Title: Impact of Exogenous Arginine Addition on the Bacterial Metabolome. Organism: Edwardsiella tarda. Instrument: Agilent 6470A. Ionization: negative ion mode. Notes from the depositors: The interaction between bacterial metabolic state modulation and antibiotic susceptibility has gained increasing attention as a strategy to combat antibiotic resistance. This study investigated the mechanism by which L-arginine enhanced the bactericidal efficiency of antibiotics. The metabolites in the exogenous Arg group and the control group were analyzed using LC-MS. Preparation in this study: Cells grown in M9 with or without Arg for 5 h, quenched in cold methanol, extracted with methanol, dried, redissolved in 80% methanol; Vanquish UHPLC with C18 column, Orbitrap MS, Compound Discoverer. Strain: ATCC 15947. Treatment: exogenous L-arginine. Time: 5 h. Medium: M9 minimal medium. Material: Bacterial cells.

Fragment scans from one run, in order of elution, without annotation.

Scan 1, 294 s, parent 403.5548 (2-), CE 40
(58.3542 14) / (69.9599 14) / (76.4417 13) / (77.1265 12) / (78.9578 94) / (126.3111 11) / (134.0459 28) / (152.9950 23) / (204.7919 12) / (218.9783 18) / (264.2279 13) / (267.2327 100) / (270.7343 17) / (303.4359 18) / (314.7075 14) / (316.8484 13) / (371.0547 18) / (371.6864 14)

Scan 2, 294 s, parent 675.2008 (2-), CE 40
(99.0075 89) / (101.0231 28) / (113.0231 31) / (117.0178 7) / (119.0337 10) / (125.0233 6) / (131.0335 9) / (143.0336 9) / (161.0442 16) / (179.0549 14) / (219.0497 6) / (221.0659 27) / (263.0768 7) / (382.1103 7) / (383.1189 49) / (434.1357 7) / (454.1327 15) / (463.1371 26) / (463.6401 7) / (484.1429 50) / (484.6442 13) / (515.1613 28) / (515.6625 9) / (535.1577 18) / (544.1611 11) / (545.1719 31) / (565.1693 100) / (565.6703 31) / (594.1785 5) / (615.1779 13) / (666.1964 11) / (675.1993 31) / (707.2231 20) / (869.2761 7) / (969.2957 5) / (1031.3204 5)

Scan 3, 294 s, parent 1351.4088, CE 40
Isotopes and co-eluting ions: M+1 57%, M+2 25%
(95.0125 6) / (97.0281 5) / (99.0074 6) / (101.0231 35) / (111.0074 2) / (113.0231 44) / (119.0337 9) / (125.0230 8) / (131.0336 20) / (139.0409 3) / (143.0337 15) / (150.1543 4) / (159.0286 5) / (161.0444 34) / (179.0550 25) / (203.0562 3) / (221.0660 73) / (263.0766 11) / (323.0977 4) / (365.1077 7) / (383.1190 100) / (384.1228 3) / (485.1508 2) / (527.1613 6) / (545.1718 32) / (647.2024 2) / (707.2245 10) / (869.2795 9) / (1031.3309 14) / (1131.3478 11) / (1231.3612 13) / (1233.3744 8) / (1251.3893 50) / (1252.3927 6) / (1333.3966 11) / (1351.4054 93)

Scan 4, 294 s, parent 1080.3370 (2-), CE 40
(161.0444 16) / (179.0550 9) / (182.0213 8) / (221.0659 36) / (263.0771 7) / (383.1190 46) / (527.1609 7) / (545.1714 25) / (707.2245 19) / (808.2498 8) / (859.2650 7) / (868.2734 6) / (869.2776 12) / (889.2757 39) / (889.7789 19) / (920.2953 13) / (920.7922 8) / (929.7781 7) / (940.2924 10) / (940.7925 7) / (970.3033 68) / (970.8010 41) / (971.2979 12) / (979.7841 18) / (980.2828 14) / (1020.3137 13) / (1020.7996 15) / (1021.3065 14) / (1029.7910 37) / (1030.2943 29) / (1030.7955 12) / (1031.3175 9) / (1070.7937 8) / (1071.3158 22) / (1071.8180 11) / (1080.3253 100)

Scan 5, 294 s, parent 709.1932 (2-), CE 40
(99.0076 29) / (101.0232 6) / (113.0234 15) / (117.0181 6) / (128.0342 5) / (139.0000 11) / (143.0334 3) / (153.0160 10) / (161.0445 4) / (165.0152 3) / (181.0110 16) / (195.0267 5) / (219.0504 4) / (221.0663 6) / (225.0371 9) / (243.0479 14) / (303.4393 3) / (383.1174 7) / (387.0907 7) / (405.0989 7) / (495.1362 4) / (545.1422 52) / (545.6436 16) / (546.1470 3) / (567.1561 5) / (576.1600 37) / (576.6584 11) / (626.0475 4) / (626.1690 100) / (626.6715 36) / (627.1730 6) / (647.2315 3) / (658.6962 5) / (667.1748 3) / (695.9982 3) / (829.2263 5)

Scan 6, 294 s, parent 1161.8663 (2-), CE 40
(161.0443 25) / (179.0550 14) / (182.0214 19) / (221.0659 54) / (242.0426 11) / (263.0774 11) / (383.1189 61) / (384.1217 11) / (485.1517 8) / (527.1604 9) / (545.1719 36) / (546.1750 9) / (707.2253 25) / (708.2298 8) / (869.2789 19) / (970.3040 33) / (970.8039 25) / (971.2979 9) / (1001.3163 13) / (1011.3046 18) / (1021.3154 8) / (1051.3286 62) / (1051.8300 53) / (1052.3206 25) / (1061.3107 53) / (1061.8107 27) / (1101.3369 14) / (1101.8350 15) / (1102.3201 30) / (1102.8168 18) / (1111.3208 100) / (1111.8164 65) / (1112.3057 19) / (1152.3337 47) / (1152.8262 30) / (1153.3220 13)

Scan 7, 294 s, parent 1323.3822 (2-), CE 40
(182.0214 20) / (221.0656 24) / (242.0422 10) / (268.0581 7) / (383.1184 25) / (506.1289 6) / (545.1718 15) / (668.1821 9) / (707.2225 12) / (830.2334 7) / (869.2793 9) / (992.2822 7) / (1136.3362 6) / (1154.3513 8) / (1172.8606 14) / (1173.3497 8) / (1203.8643 7) / (1204.3455 6) / (1213.8585 10) / (1222.8667 40) / (1223.3593 28) / (1223.8564 12) / (1253.8392 9) / (1254.3575 8) / (1254.8566 7) / (1263.8668 27) / (1264.3555 20) / (1264.8684 6) / (1272.8730 99) / (1273.3754 81) / (1273.8782 34) / (1304.8818 7) / (1313.8763 39) / (1314.3781 42) / (1314.8718 18) / (1323.3824 100)

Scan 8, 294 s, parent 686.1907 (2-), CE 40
(99.0075 41) / (101.0229 11) / (113.0228 15) / (117.0180 13) / (139.0002 12) / (143.0339 4) / (150.9996 5) / (153.0160 11) / (161.0448 6) / (181.0108 19) / (195.0270 5) / (217.6274 14) / (217.6545 36) / (221.0661 4) / (225.0384 14) / (243.0486 17) / (265.0339 4) / (303.4557 5) / (383.1196 13) / (387.0918 13) / (405.1012 11) / (494.8837 4) / (495.1336 10) / (526.1532 8) / (545.1415 61) / (545.6459 16) / (567.1498 7) / (576.1605 69) / (576.6602 25) / (626.1687 100) / (626.6702 23) / (636.1673 4) / (667.1732 6) / (829.2307 8) / (858.7324 4) / (862.9199 4)

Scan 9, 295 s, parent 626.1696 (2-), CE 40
(89.0231 16) / (99.0075 100) / (101.0231 32) / (113.0231 42) / (117.0181 28) / (119.0337 10) / (131.0337 10) / (138.9998 16) / (141.0177 13) / (143.0341 8) / (153.0159 14) / (161.0446 17) / (179.0546 11) / (181.0109 21) / (217.7596 19) / (219.0495 12) / (221.0659 30) / (225.0371 11) / (243.0487 15) / (383.1187 28) / (384.1226 10) / (484.6439 18) / (495.1331 16) / (515.1611 11) / (515.6626 47) / (516.1615 11) / (526.1514 15) / (545.1483 24) / (545.6425 8) / (565.6702 30) / (566.1735 12) / (576.1596 68) / (576.6619 33) / (626.1678 39) / (708.2333 9) / (870.2852 12)

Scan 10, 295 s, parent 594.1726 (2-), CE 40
(83.0125 5) / (85.0283 9) / (89.0231 9) / (99.0075 100) / (101.0231 22) / (113.0231 19) / (117.0177 5) / (119.0337 11) / (131.0338 7) / (134.0458 4) / (141.0178 4) / (159.0289 4) / (161.0445 11) / (179.0550 9) / (219.0497 5) / (221.0659 23) / (263.0760 5) / (301.0840 6) / (373.1060 8) / (382.1114 19) / (383.1189 33) / (403.1161 14) / (434.1357 8) / (454.1334 9) / (463.1381 10) / (484.1422 56) / (484.6442 17) / (485.1480 4) / (503.1630 4) / (534.1528 5) / (545.1712 22) / (594.1750 5) / (707.2270 8) / (807.2418 11) / (869.2793 8) / (969.2979 4)

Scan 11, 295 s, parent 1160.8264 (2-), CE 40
(161.0442 10) / (179.0547 6) / (182.0213 14) / (221.0660 24) / (242.0428 10) / (263.0763 5) / (383.1189 29) / (506.1269 6) / (545.1712 16) / (668.1796 9) / (707.2265 13) / (830.2366 7) / (869.2838 7) / (970.3045 10) / (974.2728 5) / (992.2870 7) / (1010.8027 15) / (1011.3058 8) / (1051.3270 21) / (1051.8165 15) / (1052.3075 6) / (1060.8097 44) / (1061.3107 29) / (1091.8130 5) / (1101.8137 21) / (1102.3131 16) / (1110.8188 99) / (1111.3138 62) / (1111.7955 13) / (1151.8221 31) / (1152.3184 25) / (1152.8016 7) / (1154.3379 6) / (1160.8301 100) / (1316.3871 7) / (1460.4281 6)

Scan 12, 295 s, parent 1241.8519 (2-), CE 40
(179.0553 6) / (182.0213 18) / (221.0658 23) / (242.0429 11) / (383.1193 22) / (506.1271 7) / (545.1711 15) / (668.1816 8) / (707.2250 10) / (830.2363 8) / (869.2833 6) / (974.2761 6) / (992.2861 8) / (1091.8291 14) / (1092.3203 9) / (1132.8339 10) / (1133.3284 6) / (1141.8395 43) / (1142.3309 30) / (1142.8121 9) / (1154.3480 6) / (1172.8325 8) / (1173.3304 6) / (1182.8428 22) / (1183.3326 20) / (1183.8274 7) / (1191.8481 92) / (1192.3387 73) / (1192.8304 32) / (1193.3165 6) / (1223.8483 5) / (1232.8463 32) / (1233.3533 36) / (1233.8411 16) / (1241.8535 100) / (1316.3872 6)

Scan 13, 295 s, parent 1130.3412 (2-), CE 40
(161.0444 15) / (179.0549 9) / (221.0660 34) / (263.0767 6) / (323.0979 5) / (365.1082 6) / (383.1188 45) / (485.1523 5) / (527.1603 6) / (545.1718 27) / (707.2251 19) / (808.2494 5) / (859.2612 7) / (868.2733 5) / (869.2766 13) / (889.2760 22) / (889.7763 11) / (920.2973 8) / (940.2960 8) / (970.3025 41) / (970.8018 28) / (971.3028 5) / (1020.3098 10) / (1020.8153 8) / (1021.3188 8) / (1031.3286 8) / (1070.3130 7) / (1070.7992 5) / (1071.3217 18) / (1071.8317 11) / (1080.3311 100) / (1080.8300 62) / (1081.3243 17) / (1121.3307 10) / (1121.8208 6) / (1130.3412 94)

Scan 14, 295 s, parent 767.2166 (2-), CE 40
(113.0231 16) / (117.0180 10) / (139.0000 11) / (140.0102 5) / (143.0334 4) / (153.0155 8) / (161.0441 5) / (165.0162 5) / (179.0541 3) / (181.0107 16) / (195.0264 4) / (219.0500 4) / (221.0659 7) / (225.0379 9) / (243.0492 14) / (303.4574 4) / (383.1204 9) / (387.0905 12) / (405.1008 8) / (545.1659 5) / (549.1420 3) / (567.1533 5) / (576.1601 15) / (576.6583 4) / (607.1816 5) / (607.6789 4) / (626.1679 53) / (626.6699 22) / (657.1859 52) / (657.6887 20) / (658.1906 4) / (707.1952 100) / (707.6968 37) / (708.1982 6) / (717.1768 4) / (991.2720 5)

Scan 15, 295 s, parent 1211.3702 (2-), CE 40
(179.0545 8) / (181.0107 42) / (195.0273 11) / (221.0659 42) / (225.0373 29) / (243.0484 31) / (263.0775 8) / (265.0328 14) / (383.1188 53) / (387.0903 29) / (405.1005 27) / (487.1054 9) / (505.1136 10) / (545.1712 35) / (549.1436 12) / (567.1542 15) / (667.1673 10) / (689.2102 8) / (707.2256 20) / (829.2250 17) / (869.2790 13) / (970.3036 17) / (970.7997 8) / (991.2762 52) / (1031.3303 9) / (1051.3300 32) / (1051.8289 20) / (1091.2922 77) / (1092.2971 11) / (1101.3312 12) / (1152.3525 18) / (1161.3633 100) / (1161.8524 76) / (1162.3257 18) / (1193.3273 28) / (1202.3438 9)

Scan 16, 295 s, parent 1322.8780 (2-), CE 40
(182.0210 16) / (220.7368 8) / (221.0661 23) / (242.0424 11) / (383.1187 24) / (506.1295 5) / (545.1720 16) / (668.1793 7) / (707.2222 13) / (830.2354 6) / (869.2829 5) / (992.2823 10) / (1154.3365 8) / (1172.8579 15) / (1173.3552 6) / (1203.8486 5) / (1213.8594 8) / (1214.3693 5) / (1222.8618 39) / (1223.3539 28) / (1223.8453 9) / (1253.8396 5) / (1254.3549 7) / (1263.8639 26) / (1264.3646 20) / (1264.8773 5) / (1272.8724 83) / (1273.3744 66) / (1273.8779 27) / (1274.3821 6) / (1298.3896 6) / (1313.8726 37) / (1314.3779 33) / (1314.8799 15) / (1316.3975 7) / (1322.8807 100)

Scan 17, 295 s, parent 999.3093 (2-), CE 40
(140.0105 16) / (143.0336 9) / (161.0444 21) / (179.0550 12) / (221.0660 41) / (263.0767 7) / (383.1190 55) / (545.1714 31) / (707.2252 22) / (727.2227 9) / (758.2401 8) / (778.2395 10) / (787.2460 10) / (808.2498 57) / (808.7502 30) / (809.2517 8) / (839.2682 23) / (839.7675 13) / (848.7465 8) / (859.2657 14) / (869.2787 13) / (889.2764 100) / (889.7762 56) / (890.2760 15) / (898.7548 20) / (899.2591 13) / (939.2851 16) / (939.7766 14) / (940.2822 11) / (948.7663 26) / (949.2665 26) / (949.7643 12) / (990.2944 17) / (990.7919 12) / (999.3004 99) / (1031.3345 7)

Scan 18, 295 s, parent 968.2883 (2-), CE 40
(143.0336 9) / (161.0444 21) / (179.0549 13) / (221.0659 40) / (263.0762 9) / (383.1189 53) / (485.1511 7) / (527.1619 7) / (545.1719 34) / (625.1898 7) / (646.1956 10) / (697.2153 8) / (706.2183 9) / (707.2253 24) / (727.2225 40) / (727.7241 15) / (758.2415 13) / (778.2401 10) / (787.2416 8) / (808.2493 69) / (808.7494 33) / (809.2535 7) / (858.2580 16) / (858.7551 8) / (859.2632 7) / (869.2795 17) / (908.2640 8) / (909.2722 25) / (909.7726 14) / (918.2786 100) / (918.7792 59) / (919.2761 11) / (959.2817 10) / (959.7777 6) / (968.2875 79) / (1031.3289 8)

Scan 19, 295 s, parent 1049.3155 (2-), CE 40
(161.0444 22) / (179.0549 12) / (221.0658 47) / (263.0766 11) / (383.1188 61) / (384.1219 7) / (485.1501 8) / (527.1610 8) / (545.1711 33) / (546.1738 7) / (707.2251 27) / (727.2227 10) / (778.2418 8) / (808.2485 33) / (808.7495 19) / (809.2528 8) / (839.2667 13) / (859.2663 10) / (869.2777 17) / (889.2766 57) / (889.7772 41) / (890.2780 15) / (939.2844 17) / (939.7815 10) / (940.2869 10) / (990.2982 23) / (990.8009 15) / (991.3007 8) / (999.3056 100) / (999.8058 79) / (1000.3060 33) / (1000.8024 8) / (1031.3341 9) / (1040.3077 11) / (1040.8070 9) / (1049.3097 90)

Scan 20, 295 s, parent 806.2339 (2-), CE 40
(113.0230 27) / (125.0224 6) / (131.0336 11) / (143.0331 9) / (161.0443 17) / (179.0550 16) / (221.0658 33) / (263.0766 9) / (323.0989 6) / (383.1191 50) / (463.1391 10) / (484.1425 7) / (535.1603 10) / (544.1631 23) / (545.1731 31) / (565.1690 55) / (565.6721 18) / (596.1897 21) / (596.6898 6) / (616.1863 10) / (625.1859 11) / (646.1959 97) / (646.6981 32) / (675.1976 6) / (696.2026 21) / (696.7054 8) / (707.2257 23) / (746.2048 8) / (747.2195 24) / (747.7214 7) / (756.2262 100) / (756.7274 43) / (757.2247 8) / (797.2253 9) / (806.2310 50) / (869.2757 17)

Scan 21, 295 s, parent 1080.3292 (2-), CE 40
(161.0443 13) / (179.0550 9) / (182.0214 15) / (221.0659 29) / (242.0428 9) / (263.0771 7) / (383.1189 40) / (545.1710 22) / (668.1807 9) / (707.2255 15) / (830.2366 7) / (869.2792 10) / (889.2763 21) / (889.7759 10) / (920.2937 10) / (920.7855 7) / (929.7753 17) / (930.2736 9) / (970.3025 41) / (970.7974 27) / (971.2898 10) / (979.7834 44) / (980.2818 30) / (980.7816 12) / (1020.3100 9) / (1020.7919 19) / (1021.2974 13) / (1021.7935 7) / (1029.7908 73) / (1030.2924 61) / (1030.7942 26) / (1031.3097 9) / (1070.7925 19) / (1071.3066 24) / (1071.8047 12) / (1080.3153 100)

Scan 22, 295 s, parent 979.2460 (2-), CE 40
(139.0000 4) / (140.0105 48) / (161.0444 6) / (181.0104 6) / (182.0216 14) / (221.0660 8) / (225.0373 5) / (242.0429 13) / (243.0481 7) / (268.0592 5) / (383.1192 10) / (387.0891 4) / (545.1717 5) / (707.2156 4) / (719.1990 7) / (788.2213 15) / (788.7213 5) / (819.2412 10) / (819.7371 5) / (869.2493 37) / (869.7512 25) / (870.2529 6) / (879.2313 7) / (919.2597 12) / (919.7604 7) / (920.2427 12) / (920.7407 5) / (929.2445 30) / (929.7440 19) / (961.2380 9) / (961.7488 5) / (970.2459 34) / (970.7501 20) / (971.2507 6) / (979.2546 100) / (1316.3813 6)

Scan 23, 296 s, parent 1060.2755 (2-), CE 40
(161.0442 5) / (181.0108 7) / (182.0213 13) / (221.0659 10) / (225.0371 5) / (242.0429 16) / (243.0484 7) / (268.0596 4) / (383.1189 14) / (387.0898 7) / (405.1001 4) / (545.1734 7) / (707.2271 5) / (800.2224 5) / (869.2502 15) / (869.7479 7) / (900.2646 10) / (900.7652 5) / (950.2743 40) / (950.7752 21) / (951.2667 7) / (960.2615 5) / (992.2612 4) / (1000.2778 15) / (1000.7902 6) / (1001.2655 10) / (1010.2697 28) / (1010.7723 22) / (1011.2819 6) / (1042.2650 8) / (1042.7633 4) / (1051.2726 39) / (1051.7777 22) / (1052.2892 6) / (1060.2815 100) / (1478.4485 7)

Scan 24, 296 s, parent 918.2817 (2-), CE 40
(131.0337 11) / (140.0105 15) / (143.0336 10) / (161.0444 23) / (179.0550 11) / (219.0501 8) / (221.0660 41) / (263.0772 9) / (383.1190 54) / (485.1506 7) / (545.1719 32) / (646.1952 10) / (677.2153 10) / (697.2124 14) / (706.2180 11) / (707.2254 22) / (727.2231 58) / (727.7234 24) / (758.2410 30) / (758.7405 12) / (767.7224 8) / (778.2388 13) / (808.2498 100) / (808.7487 48) / (809.2445 9) / (817.7299 17) / (818.2302 10) / (858.2570 15) / (858.7484 10) / (859.2573 7) / (867.7382 24) / (868.2405 16) / (869.2786 14) / (909.2717 15) / (918.2760 74) / (1193.3881 8)

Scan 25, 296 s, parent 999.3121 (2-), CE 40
(140.0106 41) / (143.0338 13) / (161.0444 29) / (179.0549 14) / (182.0213 17) / (221.0658 56) / (242.0430 12) / (263.0773 13) / (383.1189 71) / (545.1714 40) / (707.2241 27) / (727.2231 12) / (778.2413 11) / (808.2499 61) / (808.7494 31) / (839.2685 25) / (839.7645 14) / (848.7487 21) / (849.2466 13) / (859.2629 14) / (869.2790 18) / (889.2764 100) / (889.7758 68) / (890.2708 20) / (898.7568 43) / (899.2575 30) / (899.7564 12) / (939.2850 16) / (939.7704 22) / (940.2766 19) / (948.7661 67) / (949.2653 58) / (949.7657 27) / (989.7702 12) / (990.2911 25) / (990.7858 15)

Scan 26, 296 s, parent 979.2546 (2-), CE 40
(140.0105 54) / (153.0157 5) / (161.0445 5) / (181.0106 10) / (182.0213 15) / (221.0659 10) / (225.0371 6) / (242.0427 13) / (243.0479 9) / (268.0574 5) / (383.1191 15) / (387.0906 6) / (545.1686 6) / (707.2255 5) / (719.2075 5) / (788.2221 20) / (788.7254 9) / (819.2388 12) / (819.7445 7) / (869.2491 59) / (869.7502 26) / (879.2315 9) / (919.2600 15) / (919.7576 11) / (920.2382 9) / (920.7391 7) / (929.2446 33) / (929.7455 19) / (930.2388 5) / (961.2525 5) / (961.7433 5) / (970.2488 45) / (970.7509 23) / (971.2507 6) / (979.2561 100) / (1316.3949 8)

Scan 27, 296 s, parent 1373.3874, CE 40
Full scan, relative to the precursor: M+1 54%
(99.0073 35) / (101.0231 27) / (113.0231 89) / (123.0059 12) / (125.0230 20) / (138.9998 57) / (140.0105 41) / (143.0340 10) / (151.0009 16) / (153.0158 57) / (161.0449 27) / (165.0167 27) / (179.0559 10) / (181.0110 100) / (195.0273 35) / (203.0561 10) / (221.0659 43) / (225.0376 85) / (243.0479 91) / (265.0327 20) / (327.0691 9) / (383.1199 57) / (387.0899 75) / (405.1012 53) / (505.1151 10) / (545.1732 23) / (549.1418 11) / (567.1546 18) / (695.0438 11) / (991.2799 33) / (1153.3303 85) / (1253.3439 100) / (1254.3446 14) / (1272.8781 9) / (1355.3799 23) / (1373.3896 84)

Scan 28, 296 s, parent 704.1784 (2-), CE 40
(99.0074 35) / (113.0232 31) / (128.0345 19) / (139.0001 13) / (153.0156 12) / (181.0111 15) / (218.6996 100) / (225.0369 17) / (236.3378 11) / (243.0493 22) / (265.0326 15) / (383.1210 13) / (387.0916 18) / (513.6396 10) / (543.6549 19) / (545.1409 20) / (567.1594 15) / (590.4572 12) / (626.1723 19) / (653.6849 18) / (1246.2909 13) / (1373.3870 17)

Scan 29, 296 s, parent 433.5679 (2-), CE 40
(65.4286 6) / (67.4299 6) / (78.9577 37) / (96.9682 13) / (103.0699 6) / (111.0186 100) / (152.2580 5) / (187.8221 5) / (211.0000 20) / (218.1786 6) / (218.6649 8) / (218.7043 12) / (224.8062 8) / (224.8279 9) / (229.9967 7) / (257.6278 5) / (433.5697 8) / (461.0155 6) / (544.1107 8)

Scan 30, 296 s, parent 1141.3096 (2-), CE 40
(161.0443 7) / (181.0112 5) / (182.0215 12) / (195.0255 4) / (221.0660 8) / (225.0381 4) / (242.0445 14) / (243.0488 8) / (268.0594 5) / (383.1188 14) / (387.0905 6) / (405.1006 4) / (545.1738 8) / (869.2679 4) / (881.2527 6) / (950.2742 11) / (950.7747 6) / (981.2928 9) / (981.7838 4) / (1031.3013 40) / (1031.8038 25) / (1032.3076 5) / (1041.2773 4) / (1072.2722 4) / (1073.2953 4) / (1081.3137 11) / (1081.8077 7) / (1082.2915 10) / (1082.7903 4) / (1091.3025 23) / (1091.8020 13) / (1123.2964 7) / (1132.3015 43) / (1132.7870 23) / (1133.3021 5) / (1141.3119 100)
